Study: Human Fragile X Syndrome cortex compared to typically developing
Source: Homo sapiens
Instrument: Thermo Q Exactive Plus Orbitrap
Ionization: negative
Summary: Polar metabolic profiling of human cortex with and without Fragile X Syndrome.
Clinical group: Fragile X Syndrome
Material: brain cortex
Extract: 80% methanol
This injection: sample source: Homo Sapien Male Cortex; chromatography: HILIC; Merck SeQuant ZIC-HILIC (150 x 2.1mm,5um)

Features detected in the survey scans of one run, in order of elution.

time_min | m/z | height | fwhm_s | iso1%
8.98 | 549.182 | 5.7e4 | 11 | 11
8.98 | 408.150 | 5.2e4 | 16 | -
8.98 | 476.101 | 4.6e4 | 6 | -
8.98 | 369.067 | 4.2e4 | 4 | -
8.98 | 344.066 | 3.9e4 | 17 | -
8.98 | 239.131 | 3.4e4 | 20 | -
9.00 | 174.059 | 2.2e5 | 8 | -
9.00 | 134.033 | 1.7e5 | 23 | -
9.00 | 174.069 | 8.5e4 | 11 | -
9.00 | 272.054 | 8.0e4 | 17 | -
9.00 | 247.039 | 4.9e4 | 14 | -
9.00 | 304.115 | 4.7e4 | 27 | -
9.01 | 662.149 | 8.5e4 | 15 | 27
9.01 | 634.153 | 5.0e4 | 17 | 24
9.01 | 480.184 | 3.8e4 | 23 | -
9.01 | 611.181 | 3.2e4 | 11 | 29
9.03 | 123.044 | 2.2e5 | 251 | -
9.03 | 346.055 | 1.8e5 | 21 | 19
9.03 | 334.126 | 1.8e5 | 16 | -
9.03 | 239.127 | 1.3e5 | 17 | -
9.03 | 110.071 | 9.9e4 | 18 | -
9.03 | 387.045 | 6.7e4 | 21 | 13
9.03 | 241.181 | 4.8e4 | 4 | -
9.03 | 437.149 | 4.4e4 | 10 | -
9.03 | 270.252 | 3.8e4 | 4 | -
9.03 | 312.172 | 3.7e4 | 4 | -
9.03 | 302.054 | 3.6e4 | 8 | -
9.03 | 536.140 | 3.6e4 | 4 | -
9.05 | 479.238 | 2.1e5 | 11 | 23
9.05 | 195.125 | 1.9e5 | 17 | -
9.05 | 174.061 | 1.4e5 | 7 | -
9.05 | 174.080 | 1.1e5 | 6 | -
9.05 | 470.068 | 6.0e4 | 10 | -
9.05 | 229.998 | 4.9e4 | 4 | -
9.05 | 330.064 | 3.7e4 | 13 | -
9.05 | 412.133 | 3.6e4 | 13 | -
9.05 | 298.247 | 3.6e4 | 4 | -
9.07 | 145.050 | 1.7e5 | 17 | -
9.07 | 436.145 | 1.7e5 | 14 | -
9.07 | 301.065 | 1.1e5 | 17 | 8
9.07 | 301.053 | 1.1e5 | 21 | -
9.07 | 171.066 | 9.7e4 | 6 | -
9.07 | 320.988 | 7.9e4 | 17 | -
9.07 | 290.034 | 5.0e4 | 14 | -
9.07 | 329.048 | 4.4e4 | 18 | 18
9.07 | 322.983 | 3.4e4 | 16 | -
9.08 | 240.112 | 2.4e5 | 17 | -
9.10 | 173.967 | 3.1e5 | 9 | -
9.10 | 329.060 | 1.9e5 | 18 | -
9.10 | 205.960 | 9.9e4 | 23 | -
9.10 | 142.050 | 5.4e4 | 13 | -
9.10 | 211.001 | 5.3e4 | 11 | -
9.10 | 250.145 | 3.3e4 | 20 | -
9.10 | 323.048 | 3.2e4 | 19 | -
9.10 | 411.129 | 2.0e5 | 14 | -
9.10 | 447.992 | 4.9e4 | 10 | 22
9.10 | 501.220 | 4.5e4 | 10 | -
9.12 | 217.083 | 1.1e5 | 10 | -
9.12 | 174.014 | 1.0e5 | 6 | -
9.12 | 133.026 | 1.0e5 | 17 | -
9.12 | 261.097 | 8.6e4 | 14 | -
9.12 | 620.138 | 7.3e4 | 13 | 21
9.12 | 239.125 | 6.8e4 | 18 | -
9.12 | 343.020 | 6.1e4 | 13 | -
9.12 | 127.050 | 5.2e4 | 37 | -
9.12 | 173.118 | 4.5e4 | 7 | -
9.12 | 90.043 | 3.2e4 | 7 | -
9.14 | 154.011 | 2.6e5 | 19 | -
9.14 | 322.045 | 1.8e5 | 19 | -
9.14 | 353.076 | 1.2e5 | 17 | -
9.14 | 188.056 | 8.0e4 | 22 | -
9.14 | 429.030 | 4.9e4 | 21 | -
9.14 | 198.954 | 4.5e4 | 23 | -
9.14 | 513.160 | 4.3e4 | 13 | -
9.14 | 433.111 | 3.9e4 | 11 | -
9.14 | 155.107 | 3.8e4 | 29 | -
9.14 | 426.162 | 3.8e4 | 17 | -
9.14 | 94.029 | 3.2e4 | 6 | -
9.14 | 256.094 | 3.1e4 | 17 | -
9.15 | 394.122 | 4.2e4 | 14 | -
9.17 | 487.100 | 3.4e5 | 21 | 17
9.17 | 186.040 | 1.4e5 | 11 | -
9.17 | 212.962 | 8.5e4 | 7 | -
9.17 | 248.984 | 8.2e4 | 13 | -
9.17 | 326.026 | 5.9e4 | 11 | -
9.17 | 445.052 | 5.8e4 | 11 | -
9.17 | 96.008 | 5.5e4 | 38 | -
9.17 | 207.955 | 4.8e4 | 11 | -
9.17 | 176.027 | 4.2e4 | 19 | -
9.17 | 247.049 | 4.1e4 | 6 | -
9.17 | 372.153 | 3.9e4 | 5 | -
9.19 | 172.009 | 1.9e5 | 19 | -
9.19 | 394.135 | 1.3e5 | 10 | -
9.19 | 269.089 | 7.7e4 | 18 | -
9.19 | 107.049 | 5.5e4 | 32 | -
9.19 | 326.961 | 5.4e4 | 11 | 33
9.19 | 187.987 | 4.1e4 | 7 | -
9.20 | 287.050 | 2.3e5 | 11 | 13
9.20 | 287.038 | 9.1e4 | 11 | 14
9.20 | 249.985 | 3.4e4 | 13 | -
9.22 | 302.534 | 1.3e5 | 23 | 32
9.22 | 132.035 | 9.4e4 | 9 | -
9.22 | 429.058 | 8.7e4 | 20 | 19
9.22 | 247.093 | 7.8e4 | 17 | -
9.22 | 215.067 | 5.2e4 | 12 | -
9.22 | 308.099 | 4.3e4 | 13 | -
9.22 | 304.044 | 4.1e4 | 10 | -
9.22 | 174.069 | 3.7e4 | 6 | -
9.24 | 323.029 | 3.2e5 | 20 | -
9.24 | 298.070 | 3.1e5 | 18 | 15
9.24 | 613.141 | 3.0e5 | 21 | 24
9.24 | 177.040 | 1.7e5 | 20 | -
9.24 | 243.098 | 1.1e5 | 18 | 14
9.24 | 268.086 | 9.0e4 | 15 | -
9.24 | 113.043 | 7.2e4 | 13 | -
9.24 | 278.088 | 5.7e4 | 25 | -
9.24 | 111.008 | 5.1e4 | 11 | -
9.24 | 185.118 | 5.1e4 | 27 | -
9.24 | 126.055 | 4.9e4 | 33 | -
9.24 | 580.123 | 4.8e4 | 16 | -
9.24 | 100.984 | 4.3e4 | 14 | -
9.24 | 138.019 | 4.1e4 | 13 | -
9.24 | 201.113 | 3.2e4 | 9 | -
9.24 | 164.115 | 3.1e4 | 13 | -
9.24 | 146.027 | 3.1e4 | 19 | -
9.24 | 261.038 | 3.0e5 | 19 | 8
9.24 | 428.058 | 4.8e4 | 10 | -
9.26 | 118.021 | 2.9e5 | 16 | -
9.26 | 99.007 | 2.3e5 | 10 | -
9.26 | 190.017 | 2.2e5 | 22 | -
9.26 | 628.058 | 5.1e4 | 16 | -
9.26 | 74.031 | 4.5e4 | 13 | -
9.26 | 159.029 | 4.0e4 | 13 | -
9.29 | 203.067 | 1.0e5 | 17 | -
9.29 | 90.970 | 9.7e4 | 33 | -
9.29 | 328.981 | 9.2e4 | 12 | 13
9.29 | 119.022 | 6.4e4 | 17 | -
9.29 | 137.060 | 4.1e4 | 33 | -
9.29 | 185.056 | 3.9e4 | 23 | -
9.29 | 110.999 | 3.9e4 | 23 | -
9.31 | 103.039 | 1.5e5 | 25 | -
9.31 | 85.028 | 1.5e5 | 25 | -
9.31 | 213.078 | 5.3e4 | 62 | -
9.31 | 295.031 | 4.5e4 | 9 | -
9.31 | 295.020 | 4.1e4 | 12 | -
9.31 | 186.114 | 4.1e4 | 22 | -
9.32 | 324.032 | 3.7e4 | 20 | -
9.34 | 154.946 | 9.5e4 | 16 | -
9.34 | 130.022 | 6.4e4 | 19 | -
9.34 | 118.050 | 4.6e4 | 26 | -
9.34 | 135.044 | 4.4e4 | 60 | -
9.34 | 108.019 | 4.0e4 | 23 | -
9.34 | 199.133 | 3.8e4 | 30 | -
9.34 | 82.040 | 3.6e4 | 26 | -
9.34 | 174.057 | 3.4e4 | 7 | -
9.34 | 246.968 | 4.2e4 | 16 | -
9.36 | 172.957 | 1.7e5 | 14 | -
9.36 | 74.992 | 1.4e5 | 30 | -
9.36 | 251.004 | 1.1e5 | 11 | -
9.36 | 120.056 | 5.5e4 | 9 | -
9.36 | 280.104 | 5.2e4 | 20 | -
9.36 | 157.051 | 5.0e4 | 7 | -
9.36 | 91.029 | 5.0e4 | 6 | -
9.36 | 117.022 | 4.1e4 | 12 | -
9.36 | 342.071 | 4.1e4 | 29 | -
9.36 | 303.131 | 3.4e4 | 13 | -
9.36 | 242.078 | 6.7e4 | 19 | -
9.38 | 229.083 | 2.0e5 | 14 | 11
9.38 | 260.089 | 1.7e5 | 16 | -
9.38 | 172.024 | 1.4e5 | 14 | -
9.38 | 217.989 | 8.1e4 | 12 | -
9.38 | 86.023 | 7.6e4 | 19 | -
9.38 | 121.051 | 7.3e4 | 7 | -
9.38 | 173.009 | 6.0e4 | 29 | -
9.38 | 163.061 | 5.4e4 | 25 | -
9.38 | 161.993 | 5.0e4 | 15 | -
9.38 | 123.055 | 4.2e4 | 25 | -
9.38 | 295.967 | 3.7e4 | 7 | -
9.39 | 303.013 | 7.5e4 | 9 | -
9.41 | 233.078 | 2.3e5 | 20 | -
9.41 | 290.100 | 8.7e4 | 17 | -
9.41 | 145.050 | 5.6e4 | 20 | -
9.41 | 156.066 | 3.1e4 | 14 | -
9.41 | 381.091 | 5.0e4 | 15 | -
9.43 | 121.028 | 2.9e5 | 9 | -
9.43 | 275.125 | 1.6e5 | 17 | -
9.43 | 221.012 | 1.4e5 | 13 | -
9.43 | 243.027 | 1.4e5 | 19 | -
9.43 | 87.044 | 1.1e5 | 446 | -
9.43 | 111.008 | 9.9e4 | 20 | -
9.43 | 171.040 | 9.7e4 | 17 | -
9.43 | 145.013 | 7.6e4 | 22 | -
9.43 | 497.102 | 6.4e4 | 19 | 24
9.43 | 83.012 | 4.8e4 | 20 | -
9.43 | 259.959 | 3.9e4 | 10 | -
9.43 | 324.946 | 3.1e4 | 16 | -
9.44 | 463.115 | 5.4e4 | 16 | 25
9.44 | 276.979 | 5.0e4 | 9 | -
9.44 | 279.945 | 3.8e4 | 10 | -
9.44 | 443.037 | 3.4e4 | 7 | -
